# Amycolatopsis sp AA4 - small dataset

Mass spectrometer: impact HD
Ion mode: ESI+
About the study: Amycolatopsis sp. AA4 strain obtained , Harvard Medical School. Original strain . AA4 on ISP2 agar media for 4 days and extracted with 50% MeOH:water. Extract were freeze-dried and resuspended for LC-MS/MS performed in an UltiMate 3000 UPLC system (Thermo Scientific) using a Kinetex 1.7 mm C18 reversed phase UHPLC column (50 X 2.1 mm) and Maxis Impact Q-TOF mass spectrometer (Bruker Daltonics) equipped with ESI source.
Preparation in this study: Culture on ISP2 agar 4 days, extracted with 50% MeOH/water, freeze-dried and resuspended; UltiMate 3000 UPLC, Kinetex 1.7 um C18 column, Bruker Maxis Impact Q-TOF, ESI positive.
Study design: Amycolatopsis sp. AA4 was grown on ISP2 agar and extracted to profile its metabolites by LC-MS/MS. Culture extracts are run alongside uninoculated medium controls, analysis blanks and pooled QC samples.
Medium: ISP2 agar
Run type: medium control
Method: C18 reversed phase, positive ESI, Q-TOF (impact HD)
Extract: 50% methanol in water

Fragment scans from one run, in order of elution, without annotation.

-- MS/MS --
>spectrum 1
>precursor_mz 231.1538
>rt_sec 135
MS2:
[69.039,62]
[70.033,851]
[72.049,564]
[79.022,73]
[83.030,150]
[84.051,758]
[85.054,92]
[86.067,1000]
[100.011,55]
[103.027,361]
[107.022,176]
[110.044,256]
[111.959,168]
[116.044,106]
[120.054,261]
[125.046,429]
[129.077,454]
[130.041,130]
[132.057,72]
[143.049,115]
[146.038,85]
[153.079,99]
[153.974,152]
[154.045,54]
[156.057,77]
[157.063,101]
[158.074,456]
[159.074,90]
[168.060,85]
[171.986,242]
[181.078,686]
[182.065,210]
[186.019,56]
[187.106,65]
[211.067,73]
[229.139,65]

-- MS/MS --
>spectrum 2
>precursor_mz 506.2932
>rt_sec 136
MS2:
[70.033,143]
[72.049,64]
[84.014,45]
[84.051,110]
[86.067,148]
[98.032,69]
[110.044,116]
[116.044,159]
[120.055,134]
[126.030,216]
[129.078,353]
[130.080,40]
[136.051,75]
[147.090,43]
[167.097,90]
[169.113,292]
[170.116,40]
[195.094,321]
[197.110,349]
[198.112,55]
[201.104,48]
[213.106,875]
[214.109,113]
[215.121,82]
[226.102,47]
[263.125,129]
[279.123,47]
[294.169,127]
[310.165,1000]
[311.168,176]
[407.222,573]
[408.225,132]
[506.292,91]

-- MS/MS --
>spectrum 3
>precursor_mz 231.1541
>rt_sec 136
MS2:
[70.033,1000]
[72.049,464]
[79.023,94]
[83.031,122]
[84.051,926]
[86.067,790]
[87.071,89]
[103.027,345]
[104.029,69]
[105.044,92]
[107.022,184]
[110.043,281]
[112.057,67]
[116.043,81]
[120.055,243]
[125.046,479]
[129.077,446]
[130.040,117]
[131.024,76]
[132.079,83]
[143.048,175]
[144.057,64]
[146.040,94]
[147.070,65]
[153.973,173]
[154.042,67]
[156.058,93]
[158.074,339]
[168.061,112]
[171.985,188]
[181.078,823]
[182.065,490]
[183.071,81]
[183.129,81]
[211.069,183]
[229.136,85]

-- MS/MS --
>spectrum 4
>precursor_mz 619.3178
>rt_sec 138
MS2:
[84.051,89]
[86.067,130]
[110.045,148]
[129.078,517]
[136.052,78]
[187.088,73]
[203.084,151]
[212.113,93]
[215.122,94]
[216.106,278]
[229.101,102]
[229.138,89]
[230.123,147]
[234.119,187]
[245.098,1000]
[246.101,124]
[263.162,276]
[265.176,81]
[291.158,219]
[293.174,243]
[311.185,245]
[321.169,240]
[329.195,145]
[393.966,93]
[413.972,84]
[455.982,98]
[475.991,111]
[477.985,209]
[498.299,131]
[535.273,87]
[540.004,596]
[558.016,194]
[565.289,102]
[616.337,100]
[617.320,129]
[619.325,137]

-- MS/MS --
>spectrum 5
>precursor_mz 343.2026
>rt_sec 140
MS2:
[70.033,135]
[72.049,187]
[84.051,225]
[86.067,1000]
[110.044,174]
[120.055,169]
[127.062,231]
[129.078,624]
[132.078,203]
[136.052,104]
[141.079,198]
[147.089,131]
[152.049,255]
[155.060,110]
[166.066,149]
[169.076,229]
[173.072,300]
[183.093,337]
[184.088,109]
[186.105,219]
[187.089,382]
[198.057,548]
[200.121,194]
[201.105,300]
[211.090,110]
[212.076,171]
[214.101,99]
[215.085,534]
[226.138,117]
[228.118,193]
[229.103,151]
[232.113,314]
[233.098,122]
[244.150,308]
[247.114,227]
[301.176,288]

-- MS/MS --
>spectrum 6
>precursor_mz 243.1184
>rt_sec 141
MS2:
[69.039,49]
[70.033,237]
[79.023,58]
[84.014,785]
[84.051,385]
[86.067,1000]
[87.072,50]
[96.016,67]
[103.027,259]
[107.023,63]
[110.044,194]
[112.058,67]
[116.044,43]
[120.054,83]
[129.041,92]
[129.078,210]
[130.040,47]
[132.077,122]
[139.061,43]
[152.086,42]
[157.086,102]
[162.032,46]
[169.113,43]
[175.098,53]
[197.110,113]
[211.137,50]
[228.164,70]

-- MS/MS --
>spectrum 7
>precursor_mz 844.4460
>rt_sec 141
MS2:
[86.067,18]
[129.078,37]
[136.037,38]
[145.026,16]
[152.035,23]
[199.090,26]
[215.120,17]
[225.107,17]
[227.086,83]
[230.097,26]
[243.121,17]
[257.146,24]
[258.131,52]
[275.158,47]
[310.129,40]
[328.140,88]
[340.179,24]
[345.169,27]
[376.213,125]
[377.217,25]
[404.125,95]
[438.194,34]
[456.204,76]
[457.206,20]
[474.215,17]
[584.301,42]
[585.296,23]
[602.315,378]
[603.317,108]
[604.316,22]
[715.403,17]
[826.427,24]
[827.429,17]
[841.422,24]
[842.452,38]
[844.445,1000]

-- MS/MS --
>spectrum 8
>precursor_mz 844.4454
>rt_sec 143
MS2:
[127.014,20]
[129.078,45]
[136.038,40]
[152.034,18]
[199.089,22]
[225.108,19]
[227.087,89]
[229.138,18]
[230.097,34]
[257.147,29]
[258.132,34]
[275.158,45]
[300.144,17]
[310.128,41]
[328.141,92]
[329.143,19]
[340.178,18]
[345.168,27]
[376.211,110]
[377.215,25]
[404.125,80]
[428.209,19]
[438.194,30]
[456.205,77]
[457.207,21]
[584.305,40]
[585.292,23]
[602.315,382]
[603.317,120]
[604.316,32]
[715.400,22]
[826.434,26]
[827.436,16]
[841.445,30]
[842.472,71]
[844.445,1000]

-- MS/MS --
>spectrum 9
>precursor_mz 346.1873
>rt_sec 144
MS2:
[70.033,96]
[72.049,289]
[84.014,51]
[84.051,170]
[86.067,1000]
[87.070,44]
[88.010,81]
[110.045,173]
[118.060,145]
[120.055,88]
[127.062,111]
[129.077,263]
[130.062,54]
[132.078,238]
[136.051,57]
[141.079,219]
[142.063,97]
[143.095,53]
[147.090,59]
[152.049,179]
[156.079,70]
[166.065,212]
[169.076,245]
[173.071,145]
[183.093,186]
[187.088,654]
[188.107,112]
[198.058,203]
[201.105,538]
[202.108,47]
[212.074,177]
[215.086,156]
[229.102,188]
[233.097,219]
[244.150,55]
[247.114,208]

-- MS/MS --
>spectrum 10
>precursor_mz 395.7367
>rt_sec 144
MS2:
[70.033,414]
[84.051,231]
[86.067,398]
[98.032,86]
[110.044,221]
[120.055,248]
[126.030,72]
[129.077,678]
[130.061,111]
[136.052,198]
[141.079,488]
[147.089,203]
[156.054,83]
[169.076,663]
[182.061,67]
[183.130,261]
[185.144,82]
[187.125,113]
[195.092,89]
[211.126,113]
[215.122,84]
[222.107,110]
[226.138,203]
[229.138,252]
[240.118,94]
[244.150,1000]
[245.153,120]
[266.136,281]
[309.179,90]
[315.193,129]
[326.197,135]
[337.178,257]
[338.178,66]
[339.191,278]
[339.694,98]
[363.193,63]

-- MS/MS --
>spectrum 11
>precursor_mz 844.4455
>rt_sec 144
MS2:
[86.066,22]
[129.077,38]
[152.034,22]
[199.090,24]
[227.086,86]
[230.098,25]
[243.120,15]
[257.146,23]
[258.131,31]
[275.158,51]
[300.144,17]
[310.129,33]
[328.139,91]
[329.142,16]
[340.177,23]
[345.167,27]
[358.198,16]
[376.211,127]
[377.214,21]
[438.194,35]
[456.204,68]
[457.206,24]
[474.215,15]
[485.293,19]
[584.304,40]
[585.293,28]
[602.313,379]
[603.317,117]
[604.317,22]
[715.400,20]
[826.433,21]
[827.425,17]
[841.401,16]
[842.475,78]
[844.444,1000]

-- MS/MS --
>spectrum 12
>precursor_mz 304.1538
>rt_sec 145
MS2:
[70.034,71]
[72.049,116]
[84.051,180]
[86.067,63]
[110.044,117]
[112.049,232]
[118.039,44]
[120.055,76]
[129.078,155]
[130.041,72]
[132.057,116]
[144.058,189]
[146.037,366]
[156.057,41]
[159.070,289]
[162.070,74]
[170.039,92]
[188.051,1000]
[189.054,107]
[205.079,92]
[208.079,58]

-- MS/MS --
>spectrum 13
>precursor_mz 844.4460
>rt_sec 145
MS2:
[129.078,18]
[147.090,15]
[199.089,22]
[227.086,86]
[230.097,28]
[257.147,22]
[258.131,34]
[275.158,55]
[310.128,40]
[328.140,97]
[329.142,16]
[340.177,21]
[345.168,28]
[376.211,121]
[377.214,24]
[438.193,37]
[456.204,64]
[457.204,17]
[584.302,33]
[585.293,27]
[602.314,369]
[603.317,111]
[604.320,23]
[715.401,20]
[826.434,21]
[827.431,16]
[842.469,23]
[844.445,1000]

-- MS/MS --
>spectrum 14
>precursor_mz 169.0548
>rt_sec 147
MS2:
[115.028,189]
[116.031,17]
[140.026,11]
[141.035,9]
[142.042,63]
[169.055,1000]

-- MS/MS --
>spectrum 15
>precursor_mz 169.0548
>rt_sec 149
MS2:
[115.028,200]
[116.030,14]
[140.026,13]
[141.034,11]
[142.041,69]
[169.055,1000]

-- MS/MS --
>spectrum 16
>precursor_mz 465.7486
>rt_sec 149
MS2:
[70.033,216]
[72.050,212]
[84.051,335]
[86.067,624]
[110.044,588]
[120.055,233]
[129.077,1000]
[130.062,99]
[136.052,276]
[143.095,119]
[147.090,154]
[156.055,168]
[169.076,184]
[175.097,118]
[186.104,181]
[187.088,331]
[197.110,138]
[199.161,124]
[201.105,268]
[208.089,119]
[215.085,376]
[215.122,129]
[217.101,117]
[227.096,117]
[229.103,112]
[229.138,166]
[230.099,110]
[244.153,122]
[245.098,114]
[263.125,242]
[272.122,134]
[279.120,136]
[306.144,122]
[334.140,157]
[359.160,122]
[376.188,257]

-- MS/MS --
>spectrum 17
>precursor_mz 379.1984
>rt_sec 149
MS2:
[70.033,126]
[72.049,113]
[84.016,41]
[84.051,203]
[84.999,41]
[86.067,262]
[110.044,253]
[112.058,47]
[114.065,1000]
[115.067,80]
[116.045,44]
[120.055,277]
[129.077,323]
[136.052,120]
[150.069,103]
[155.059,49]
[156.053,70]
[160.075,65]
[166.067,91]
[169.076,41]
[175.100,48]
[180.081,47]
[198.095,102]
[213.143,68]
[216.105,286]
[217.137,117]
[259.151,311]
[295.153,156]

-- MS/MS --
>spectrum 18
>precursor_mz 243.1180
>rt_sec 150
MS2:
[70.033,144]
[79.012,40]
[84.015,922]
[84.051,260]
[86.067,1000]
[106.026,75]
[110.044,90]
[120.055,54]
[129.078,155]
[132.077,243]
[152.122,42]
[197.088,98]
[197.110,78]
[198.081,51]
[227.067,74]

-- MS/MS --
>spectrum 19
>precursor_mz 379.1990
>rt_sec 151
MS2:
[70.033,158]
[72.049,178]
[84.051,355]
[86.067,356]
[110.044,402]
[112.058,68]
[114.065,1000]
[115.066,99]
[120.055,428]
[127.062,89]
[129.078,594]
[130.039,77]
[136.053,146]
[143.095,75]
[150.069,130]
[156.052,115]
[160.075,83]
[166.065,214]
[169.076,120]
[169.113,76]
[175.067,89]
[175.100,67]
[186.103,76]
[187.087,86]
[198.094,93]
[200.052,89]
[201.106,70]
[215.121,70]
[216.105,224]
[217.137,87]
[221.079,67]
[226.102,90]
[235.094,69]
[246.062,69]
[259.152,261]
[295.154,132]

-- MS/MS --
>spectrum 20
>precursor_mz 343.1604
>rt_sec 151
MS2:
[70.033,204]
[72.050,59]
[84.051,226]
[86.067,1000]
[87.069,51]
[110.045,308]
[112.059,91]
[116.044,408]
[120.055,186]
[129.077,518]
[136.052,85]
[141.043,51]
[141.080,84]
[143.094,131]
[147.090,83]
[155.059,51]
[156.054,89]
[159.055,127]
[167.071,92]
[169.077,45]
[175.098,55]
[178.041,51]
[183.095,61]
[183.128,68]
[184.089,70]
[187.089,61]
[195.069,130]
[199.162,579]
[200.166,106]
[201.105,101]
[226.105,50]
[226.138,49]
[227.158,92]
[228.158,60]
[229.103,50]
[229.140,111]

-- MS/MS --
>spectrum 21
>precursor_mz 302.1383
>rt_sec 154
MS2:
[84.051,42]
[114.029,92]
[116.045,68]
[129.077,41]
[130.041,135]
[132.057,357]
[142.042,80]
[144.058,108]
[159.070,1000]
[160.073,93]
[170.039,183]
[188.051,43]
[283.095,40]
[285.110,46]

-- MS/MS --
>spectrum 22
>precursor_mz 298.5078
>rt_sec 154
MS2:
[70.033,175]
[84.051,163]
[86.067,205]
[110.045,113]
[114.029,83]
[116.044,98]
[120.055,129]
[129.078,343]
[130.041,93]
[130.062,55]
[132.057,212]
[136.052,42]
[141.079,78]
[142.041,45]
[144.057,148]
[146.037,127]
[147.090,139]
[156.080,149]
[159.070,1000]
[169.113,195]
[170.039,213]
[171.055,45]
[175.099,41]
[188.051,128]
[201.105,314]
[211.068,53]
[226.138,151]
[244.150,308]
[283.095,199]
[285.109,118]

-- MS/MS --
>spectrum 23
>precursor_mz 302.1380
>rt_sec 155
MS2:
[114.029,75]
[116.045,60]
[130.041,137]
[132.057,393]
[142.042,90]
[144.057,97]
[159.070,1000]
[160.073,78]
[170.039,196]

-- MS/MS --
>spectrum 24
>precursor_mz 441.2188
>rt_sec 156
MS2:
[70.033,345]
[84.051,286]
[86.067,445]
[96.016,108]
[110.045,446]
[120.055,274]
[128.082,92]
[129.077,713]
[130.061,108]
[136.052,184]
[143.095,103]
[147.089,95]
[155.061,129]
[164.086,478]
[165.088,109]
[166.067,106]
[171.093,91]
[183.129,147]
[185.074,106]
[187.089,135]
[194.099,131]
[196.115,155]
[201.104,98]
[212.110,263]
[213.070,94]
[213.108,197]
[223.139,106]
[229.139,1000]
[230.123,814]
[231.124,142]
[244.082,176]
[292.107,104]
[357.173,736]
[358.178,184]
[387.184,198]
[405.195,298]

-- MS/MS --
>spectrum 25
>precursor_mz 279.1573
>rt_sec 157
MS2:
[69.038,67]
[84.050,51]
[86.067,1000]
[120.055,682]
[121.058,49]
[166.065,152]

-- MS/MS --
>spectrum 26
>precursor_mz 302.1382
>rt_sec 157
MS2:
[70.033,41]
[86.067,58]
[114.029,82]
[116.044,71]
[130.040,145]
[132.057,371]
[133.060,40]
[142.042,91]
[143.095,68]
[144.058,103]
[159.070,1000]
[160.073,96]
[170.039,187]
[211.070,55]
[283.095,69]
[285.110,42]

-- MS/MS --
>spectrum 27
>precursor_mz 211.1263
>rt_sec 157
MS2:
[70.033,278]
[86.067,197]
[98.032,268]
[112.000,41]
[114.065,130]
[126.054,42]
[127.061,53]
[137.048,52]
[138.104,498]
[153.044,121]
[154.051,1000]
[155.057,104]
[155.132,228]
[183.129,360]
[194.098,56]
[211.126,517]

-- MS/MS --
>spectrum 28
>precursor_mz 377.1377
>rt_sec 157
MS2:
[70.033,93]
[72.050,46]
[84.051,174]
[86.067,162]
[110.045,187]
[112.058,50]
[120.056,171]
[129.077,351]
[136.052,67]
[147.090,43]
[159.070,74]
[166.067,53]
[172.067,138]
[175.100,47]
[187.089,41]
[198.048,73]
[200.065,93]
[211.127,43]
[216.061,113]
[231.104,43]
[243.072,1000]
[244.075,135]
[359.126,48]
[377.139,327]

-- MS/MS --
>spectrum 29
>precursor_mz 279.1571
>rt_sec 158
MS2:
[70.034,51]
[84.015,56]
[84.051,105]
[86.067,864]
[103.026,64]
[110.044,76]
[120.055,1000]
[121.059,66]
[129.078,118]
[151.066,47]
[166.065,145]

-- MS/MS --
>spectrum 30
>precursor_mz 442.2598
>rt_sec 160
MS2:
[70.033,287]
[72.049,218]
[84.051,217]
[86.067,494]
[110.045,190]
[120.055,227]
[129.078,740]
[130.063,112]
[136.052,185]
[141.080,110]
[143.095,106]
[147.090,111]
[155.060,99]
[169.076,99]
[183.129,122]
[185.145,748]
[186.104,277]
[187.089,111]
[197.110,105]
[199.089,328]
[201.105,99]
[204.115,161]
[213.106,182]
[213.143,129]
[215.122,358]
[227.087,555]
[229.139,1000]
[230.141,130]
[242.134,99]
[314.170,151]
[315.155,266]
[332.183,140]
[336.179,447]
[336.681,179]
[340.178,163]
[357.174,119]

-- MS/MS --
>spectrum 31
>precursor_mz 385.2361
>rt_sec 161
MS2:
[70.033,459]
[72.050,43]
[84.051,116]
[86.066,235]
[110.044,148]
[116.044,48]
[120.055,91]
[128.082,68]
[129.078,483]
[136.051,54]
[143.094,222]
[156.055,52]
[157.077,47]
[169.113,70]
[183.130,73]
[215.122,771]
[216.125,65]
[229.138,1000]
[230.142,104]

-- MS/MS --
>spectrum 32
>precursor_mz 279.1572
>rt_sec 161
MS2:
[84.015,80]
[84.050,116]
[86.067,424]
[110.044,72]
[120.055,1000]
[121.058,83]
[129.077,104]
[166.066,98]
[175.097,40]
[231.095,53]

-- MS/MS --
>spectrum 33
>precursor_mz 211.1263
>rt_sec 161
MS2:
[70.033,189]
[72.013,52]
[114.065,114]
[115.029,67]
[138.104,140]
[140.026,243]
[154.052,133]
[166.102,45]
[167.040,1000]
[168.044,65]
[183.128,66]
[185.052,408]
[195.073,955]
[196.075,60]
[211.126,183]

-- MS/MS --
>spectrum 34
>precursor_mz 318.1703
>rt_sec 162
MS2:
[84.051,58]
[86.067,306]
[120.055,72]
[129.077,64]
[132.057,47]
[144.058,133]
[146.037,322]
[159.070,108]
[170.039,43]
[188.051,1000]
[189.055,96]
[205.079,106]

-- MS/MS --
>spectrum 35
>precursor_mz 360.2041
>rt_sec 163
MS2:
[69.038,44]
[70.033,47]
[84.051,59]
[86.067,1000]
[87.070,57]
[88.010,54]
[110.044,79]
[120.055,68]
[129.078,105]
[132.078,247]
[141.079,149]
[156.080,86]
[166.066,167]
[183.093,194]
[187.089,140]
[201.105,582]
[202.108,44]
[212.074,177]
[229.102,169]
[247.115,232]

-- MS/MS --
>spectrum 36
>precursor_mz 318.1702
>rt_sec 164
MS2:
[70.033,55]
[84.051,101]
[86.067,402]
[110.045,94]
[118.040,42]
[120.055,99]
[129.077,130]
[130.041,96]
[132.057,59]
[144.057,120]
[146.037,335]
[157.112,57]
[158.097,49]
[159.070,154]
[170.040,62]
[188.051,1000]
[189.054,82]
[205.079,109]

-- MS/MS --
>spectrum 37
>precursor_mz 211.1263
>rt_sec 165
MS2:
[70.033,706]
[72.013,153]
[86.066,105]
[98.032,512]
[110.033,69]
[114.065,460]
[125.046,32]
[127.062,95]
[138.104,724]
[139.108,48]
[153.044,70]
[154.051,499]
[155.055,37]
[155.132,118]
[166.101,75]
[167.039,49]
[167.132,48]
[183.130,334]
[184.132,29]
[185.052,62]
[194.098,81]
[209.112,45]
[211.127,1000]

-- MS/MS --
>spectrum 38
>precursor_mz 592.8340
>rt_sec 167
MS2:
[70.034,210]
[86.067,542]
[110.044,239]
[120.054,217]
[129.078,862]
[136.052,354]
[143.094,1000]
[159.057,238]
[169.112,200]
[171.092,804]
[197.110,205]
[203.086,206]
[215.121,236]
[217.115,249]
[228.119,290]
[229.103,198]
[229.136,304]
[231.082,228]
[240.118,310]
[245.110,234]
[263.125,870]
[284.148,193]
[297.144,288]
[311.161,794]
[315.154,353]
[329.171,435]
[379.206,500]
[379.706,196]
[382.238,334]
[393.215,267]
[400.250,397]
[410.234,775]
[428.246,306]
[477.278,270]
[561.295,238]
[591.314,326]

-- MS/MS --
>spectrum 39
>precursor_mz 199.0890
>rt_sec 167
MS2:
[69.012,91]
[69.038,56]
[83.031,106]
[85.010,771]
[91.025,63]
[97.011,345]
[111.028,1000]
[112.030,44]
[153.080,574]
[154.085,45]

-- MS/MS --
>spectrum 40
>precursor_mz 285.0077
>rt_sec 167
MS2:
[84.051,55]
[92.021,859]
[93.024,55]
[108.017,1000]
[109.022,56]
[110.033,82]
[120.055,51]
[129.078,67]
[129.991,99]
[155.989,872]
[156.992,59]
[223.071,45]
